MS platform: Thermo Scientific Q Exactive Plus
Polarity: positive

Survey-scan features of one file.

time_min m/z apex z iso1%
7.97 118.065 1.2e6 1 7
7.97 163.133 1.1e6 1 9
7.97 312.144 7.4e5 1 15
7.97 384.716 4.5e5 - -
7.99 247.144 1.7e6 1 15
7.99 382.220 1.5e6 2 37
7.99 798.469 1.1e6 1 36
7.99 194.118 8.4e5 - -
7.99 390.733 7.0e5 2 26
8.00 453.286 9.6e5 2 44
8.01 443.273 1.5e6 2 38
8.01 434.760 6.5e5 2 37
8.04 562.343 8.6e5 2 45
8.05 606.333 9.6e5 1 24
8.05 364.244 6.9e5 2 30
8.07 391.225 2.7e6 2 39
8.08 343.139 3.2e6 1 17
8.08 388.197 2.9e6 1 19
8.08 365.121 2.2e6 1 16
8.08 237.076 1.5e6 1 14
8.08 422.267 1.1e6 2 38
8.09 164.107 5.8e5 - -
8.11 437.291 3.1e6 2 43
8.11 243.088 8.5e5 - -
8.11 425.753 6.5e5 2 45
8.11 856.548 6.0e5 1 38
8.11 428.778 5.1e5 2 30
8.12 415.242 1.5e6 2 35
8.12 444.244 1.3e6 1 18
8.12 406.729 5.3e5 - -
8.13 475.299 8.9e5 2 51
8.13 584.356 7.7e5 2 65
8.15 404.233 1.3e6 2 39
8.15 619.354 8.8e5 1 25
8.15 412.746 6.2e5 - -
8.16 456.772 4.9e5 2 46
8.17 465.286 1.2e6 2 42
8.19 459.224 1.7e6 - -
8.20 426.206 1.0e6 1 22
8.21 842.495 7.8e5 - -
8.21 386.257 7.8e5 2 37
8.23 413.238 2.7e6 2 42
8.23 444.280 1.1e6 2 44
8.23 119.049 4.8e5 - -
8.24 460.227 4.5e5 - -
8.25 459.304 2.4e6 2 45
8.25 872.542 2.3e6 1 44
8.25 606.369 1.3e6 2 41
8.25 382.216 8.8e5 1 16
8.25 447.766 5.2e5 2 40
8.25 450.790 5.1e5 2 35
8.25 367.223 4.5e5 1 21
8.27 650.359 8.2e5 1 32
8.27 305.150 6.5e5 1 18
8.27 321.145 5.6e5 1 17
8.28 437.255 1.8e6 2 41
8.28 337.176 1.6e6 1 20
8.28 497.311 8.7e5 2 45
8.29 426.246 1.0e6 2 47
8.29 339.192 5.7e5 1 19
8.29 434.759 5.5e5 - -
8.31 487.299 8.2e5 2 40
8.32 428.742 5.3e5 2 43
8.33 349.220 1.8e6 2 31
8.33 340.707 1.4e6 2 28
8.33 318.196 9.6e5 2 30
8.33 663.380 6.8e5 1 28
8.35 628.383 1.1e6 2 63
8.35 886.522 5.9e5 1 40
8.35 229.144 4.6e5 - -
8.38 435.251 2.6e6 2 40
8.38 466.294 9.1e5 2 47
8.38 408.270 7.1e5 2 39
8.38 399.757 4.5e5 2 40
8.39 481.317 2.5e6 2 47
8.39 916.569 2.2e6 1 43
8.39 469.779 6.8e5 2 49
8.40 432.223 2.7e6 1 16
8.40 387.165 2.7e6 1 19
8.40 409.147 1.4e6 1 21
8.40 488.270 1.3e6 1 27
8.40 237.076 6.2e5 1 15
8.41 519.325 7.8e5 2 52
8.43 459.268 1.7e6 2 43
8.43 448.259 9.9e5 2 48
8.43 456.772 5.7e5 - -
8.43 509.312 5.3e5 2 47
8.44 450.754 6.7e5 2 41
8.45 650.395 1.6e6 2 54
8.47 694.385 7.9e5 1 32
8.48 176.071 7.9e5 1 11
8.49 461.239 7.8e5 1 25
8.51 724.432 3.9e6 1 38
8.51 362.720 3.5e6 2 34
8.51 457.264 2.8e6 2 42
8.51 340.209 2.0e6 2 30
8.51 354.207 7.4e5 2 33
8.51 488.307 6.8e5 2 50
8.51 287.233 4.6e5 - -
8.51 707.405 4.6e5 - -
8.52 503.330 2.1e6 2 58
8.52 960.594 2.0e6 1 45
8.52 203.118 1.1e6 1 13
8.52 430.283 7.5e5 2 50
8.52 491.791 5.9e5 2 39
8.55 218.212 2.6e6 1 12
8.55 672.408 1.5e6 2 66
8.55 663.895 4.6e5 2 60
8.56 481.281 1.9e6 2 41
8.56 470.272 1.3e6 2 43
8.56 541.337 7.7e5 - -
8.56 174.185 5.7e5 - -
8.56 478.785 4.5e5 - -
8.59 127.015 3.6e6 - -
8.59 228.136 2.1e6 1 9
8.59 205.060 8.6e5 - -
8.59 365.149 4.9e5 - -
8.61 468.249 1.3e6 1 28
8.61 472.767 6.7e5 2 39
8.63 694.421 1.5e6 2 76
8.63 510.320 6.7e5 2 50
8.63 254.175 6.5e5 2 43
8.63 738.411 6.2e5 1 35
8.64 479.277 2.8e6 2 40
8.64 525.343 1.6e6 2 51
8.64 1004.621 1.5e6 1 50
8.64 532.296 1.1e6 1 25
8.64 563.351 7.4e5 2 50
8.64 685.908 5.8e5 2 52
8.64 513.805 5.0e5 2 49
8.64 307.165 4.8e5 - -
8.65 431.191 1.9e6 1 25
8.65 476.249 1.6e6 1 23
8.65 378.223 8.6e5 2 32
8.65 452.296 8.1e5 2 44
8.65 468.959 6.8e5 3 48
8.65 453.173 5.4e5 1 23
8.65 237.075 5.0e5 - -
8.65 443.783 4.6e5 2 37
8.67 768.459 2.7e6 1 37
8.67 362.222 1.8e6 2 35
8.67 376.220 1.0e6 2 40
8.68 503.294 1.6e6 2 50
8.68 492.285 1.0e6 2 52
8.73 716.435 1.3e6 2 73
8.73 483.635 9.4e5 3 82
8.75 509.804 4.1e6 2 54
8.75 501.290 2.6e6 2 46
8.75 494.781 6.2e5 2 56
8.75 532.333 5.5e5 2 64
8.76 468.249 1.5e6 1 28
8.76 547.356 1.5e6 2 53
8.76 1048.647 1.2e6 1 47
8.76 585.364 5.8e5 2 56
8.76 535.818 5.5e5 2 53
8.76 364.223 5.3e5 - -
8.77 474.309 8.8e5 2 36
8.79 303.170 4.0e6 1 18
8.79 326.254 9.6e5 1 18
8.79 188.165 8.4e5 - -
8.80 309.227 3.0e6 1 18
8.80 400.236 1.6e6 2 33
8.80 514.298 8.4e5 2 54
8.80 391.723 4.7e5 2 40
8.81 525.307 1.6e6 2 52
8.81 398.233 1.4e6 2 38
8.81 384.235 1.4e6 - -
8.81 498.310 1.2e6 3 73
8.81 738.448 9.2e5 2 75
8.81 486.223 8.6e5 1 30
8.83 812.484 1.2e6 1 43
8.84 462.197 5.5e5 1 21
8.84 470.265 4.9e5 - -
8.87 531.817 4.0e6 2 53
8.87 523.303 2.4e6 2 47
8.87 475.217 1.7e6 1 28
8.87 569.370 1.0e6 2 56
8.87 576.323 9.8e5 1 30
8.87 520.275 9.5e5 1 18
8.87 1092.674 8.0e5 1 48
8.87 516.794 6.3e5 2 55
8.87 607.377 5.1e5 2 63
8.87 557.832 4.8e5 2 51
8.87 430.283 4.6e5 2 46
8.89 512.985 1.7e6 3 69
8.89 760.461 6.4e5 2 85
8.89 496.321 6.4e5 2 54
8.91 536.311 8.0e5 2 52
8.94 281.102 9.0e5 - -
8.94 229.109 7.3e5 - -
8.94 459.224 6.9e5 1 25
8.95 88.076 2.4e6 - -
8.95 422.249 1.7e6 2 40
8.95 547.320 1.5e6 2 52
8.95 751.122 1.4e6 - -
8.95 750.921 1.2e6 - -
8.95 751.322 1.2e6 - -
8.95 751.522 8.3e5 - -
8.95 413.736 7.0e5 2 36
8.95 324.238 6.1e5 1 19
